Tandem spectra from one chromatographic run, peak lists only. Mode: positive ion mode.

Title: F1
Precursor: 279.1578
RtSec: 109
msms:
  193.0742: 999
  279.1595: 634
  236.1189: 498
  194.0778: 172
  219.0894: 120
  210.1017: 116
  262.1345: 105
  192.0693: 87
  84.9595: 86
  237.1218: 74

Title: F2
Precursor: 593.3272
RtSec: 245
msms:
  343.1653: 999
  593.3345: 524
  468.2484: 487
  344.1708: 405
  345.1789: 363
  591.3187: 319
  469.2548: 220
  470.2642: 178
  166.0838: 83
  467.2441: 77
  466.2340: 74
  572.2614: 67
  471.2547: 62
  346.1842: 60
  554.2548: 58

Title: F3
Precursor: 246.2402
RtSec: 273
msms:
  246.2430: 999
  228.2309: 184
  88.0737: 155
  124.0858: 91
  229.2335: 56
  84.9588: 49
  230.9332: 49

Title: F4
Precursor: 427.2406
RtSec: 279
msms:
  427.2454: 999
  310.9794: 43

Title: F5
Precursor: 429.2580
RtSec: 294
msms:
  429.2611: 999
  427.2366: 28
  353.2485: 18
  372.2576: 9
  275.1874: 8
  83.0842: 8
  131.0822: 7

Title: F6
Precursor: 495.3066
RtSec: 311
msms:
  495.3084: 999
  447.2412: 328
  453.2585: 281
  465.2525: 226
  483.2635: 145
  448.2428: 135
  466.2571: 83
  411.2215: 61
  451.2438: 57
  159.1124: 49
  429.2371: 47
  181.0798: 45

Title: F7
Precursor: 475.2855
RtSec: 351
msms:
  475.2890: 999
  417.2880: 158
  418.2860: 41

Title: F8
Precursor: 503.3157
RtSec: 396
msms:
  503.3200: 999
  445.3150: 102
  446.3118: 23
  370.8298: 22

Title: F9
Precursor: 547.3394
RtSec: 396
msms:
  547.3443: 999
  489.3307: 126

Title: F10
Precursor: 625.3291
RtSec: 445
msms:
  622.0291: 999
  623.0311: 231
  540.0062: 108
  625.3336: 73
  477.9909: 43

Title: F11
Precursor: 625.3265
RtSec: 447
msms:
  622.0283: 999
  623.0318: 259
  540.0057: 121
  477.9893: 46
  558.0164: 42

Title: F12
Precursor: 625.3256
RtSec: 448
msms:
  622.0278: 999
  623.0323: 247
  540.0063: 126
  477.9883: 44

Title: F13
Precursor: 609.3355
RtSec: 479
msms:
  609.3392: 999
  607.3279: 78
  269.0144: 62
  448.2283: 43

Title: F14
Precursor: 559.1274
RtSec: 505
msms:
  559.1310: 999
  80.9468: 18

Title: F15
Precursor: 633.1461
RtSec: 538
msms:
  633.1501: 999
  184.8878: 38

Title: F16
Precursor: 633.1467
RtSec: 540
msms:
  633.1492: 999
  299.0627: 18
  357.0651: 17
  356.0716: 13
  223.0613: 12
  301.0555: 10
  82.9432: 10
  227.0414: 10
  286.0050: 10
  431.0812: 9
  73.0471: 9
  300.0590: 8

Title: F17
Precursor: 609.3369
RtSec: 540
msms:
  609.3389: 999
  355.0686: 316
  223.0614: 200
  356.0703: 103
  285.0063: 99
  225.0422: 84
  359.0275: 72
  267.0002: 67
  371.1004: 60
  184.8868: 57
  286.0083: 53
  357.0628: 51
  281.0492: 51
  341.0185: 36
  342.0114: 33
  299.0585: 32
  267.9959: 29

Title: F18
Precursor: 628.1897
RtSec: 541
msms:
  223.0619: 999
  299.0586: 860
  355.0676: 844
  285.0064: 373
  625.3319: 350
  356.0722: 340
  357.0644: 301
  371.0964: 216
  225.0431: 181
  184.8896: 178
  73.0465: 174
  244.8404: 158
  625.0383: 155
  284.8092: 151
  286.0033: 151
  281.0510: 137
  221.0901: 135
  430.0950: 135

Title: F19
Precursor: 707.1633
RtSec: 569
msms:
  707.1693: 999
  357.0669: 23
  80.9460: 16
  359.0298: 15
  355.0744: 12
  285.0093: 12
  299.0646: 12
  356.0743: 11
  184.8890: 10

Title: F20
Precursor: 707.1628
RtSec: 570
msms:
  707.1693: 999
  357.0689: 44
  184.8879: 18
  355.0725: 18
  361.0283: 18
  242.8474: 16
  360.0307: 15
  356.0695: 15
  223.0658: 13
  282.0544: 13
  299.0613: 11
  285.0150: 10

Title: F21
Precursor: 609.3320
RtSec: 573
msms:
  609.3368: 999
  184.8873: 102
  607.3314: 50

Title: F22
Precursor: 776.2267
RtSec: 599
msms:
  355.0682: 999
  285.0109: 393
  359.0281: 391
  223.0598: 374
  371.0997: 346
  299.0607: 286
  341.0164: 280
  357.0703: 244
  372.0977: 207
  281.0511: 190
  356.0707: 184
  429.0899: 154
  430.0873: 123
  297.0802: 121
  361.0279: 121
  360.0277: 116
  300.0602: 104
  445.1146: 99
  286.0112: 88
  431.0856: 86
  373.0981: 79
  284.8104: 79

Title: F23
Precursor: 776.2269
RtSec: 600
msms:
  355.0696: 999
  299.0610: 350
  429.0861: 311
  223.0620: 298
  371.1005: 273
  373.0877: 240
  356.0665: 238
  359.0254: 217
  357.0719: 180
  281.0514: 159
  430.1002: 138
  415.0423: 135
  341.0140: 134
  285.0136: 131
  80.9475: 123
  184.8883: 122
  344.9758: 114
  372.0989: 113
  190.8996: 101
  149.0413: 99
  298.0844: 99
  73.0464: 92

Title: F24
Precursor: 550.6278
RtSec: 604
msms:
  550.6276: 999
  80.9482: 47
  298.3510: 41
  153.0304: 38

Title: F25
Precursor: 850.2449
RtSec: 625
msms:
  355.0697: 999
  371.0996: 364
  299.0621: 300
  359.0270: 286
  356.0687: 280
  429.0868: 269
  357.0693: 215
  223.0639: 160
  431.0864: 134
  285.0102: 131
  372.1007: 128
  281.0485: 123
  430.0874: 104
  297.0813: 103
  360.0287: 102
  373.0914: 100
  445.1153: 98
  286.0068: 82
  415.0396: 80
  341.0189: 72
  361.0249: 63
  358.0661: 63

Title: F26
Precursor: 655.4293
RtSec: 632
msms:
  655.4323: 999
  460.2928: 729
  461.2966: 426
  445.2737: 142
  446.2721: 63
  417.2426: 54
  462.3040: 41
  478.3048: 35

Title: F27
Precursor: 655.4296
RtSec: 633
msms:
  655.4326: 999
  460.2937: 874
  461.2975: 326
  445.2696: 280
  446.2801: 98
  462.2992: 46
  417.2402: 44

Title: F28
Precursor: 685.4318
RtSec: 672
msms:
  685.4354: 999

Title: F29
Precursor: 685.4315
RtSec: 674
msms:
  685.4357: 999

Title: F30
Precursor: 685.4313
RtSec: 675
msms:
  685.4357: 999

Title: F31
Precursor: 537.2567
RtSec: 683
msms:
  282.2774: 999
  299.3045: 373
  537.2491: 295
  283.2802: 235
  281.2908: 212
  90.9739: 105
  193.0812: 101
  535.2715: 88
  181.0809: 85
  293.1329: 81
  209.0783: 76
  249.1107: 71
  123.0433: 67
  311.1453: 67
  351.1759: 66
  291.1507: 64
  169.0463: 63
  197.0749: 60
  158.9617: 59
  235.1339: 59
  231.1010: 57
  335.1475: 57

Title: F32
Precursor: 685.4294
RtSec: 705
msms:
  685.4366: 999
  226.9506: 73
  158.9642: 38
  216.9189: 38
  132.9864: 37
  683.6342: 36
  323.1427: 24
  200.9764: 19
  682.6190: 19
  181.0804: 17
  373.1920: 17

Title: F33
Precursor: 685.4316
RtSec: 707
msms:
  685.4343: 999
  216.9204: 44
  158.9654: 32
  683.6173: 22
  683.3472: 22
  201.0595: 17
  218.9182: 17
  243.9357: 17
  179.0645: 16
  226.9505: 16
  197.0803: 16
  190.9244: 16

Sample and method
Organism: Mus musculus
MS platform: maXis
Time: day 10 final
Material: cecal contents
Genotype: TH-Cre
Treatment: activating DREADD virus with C21
Keywords: mouse, enteric nervous system
MassIVE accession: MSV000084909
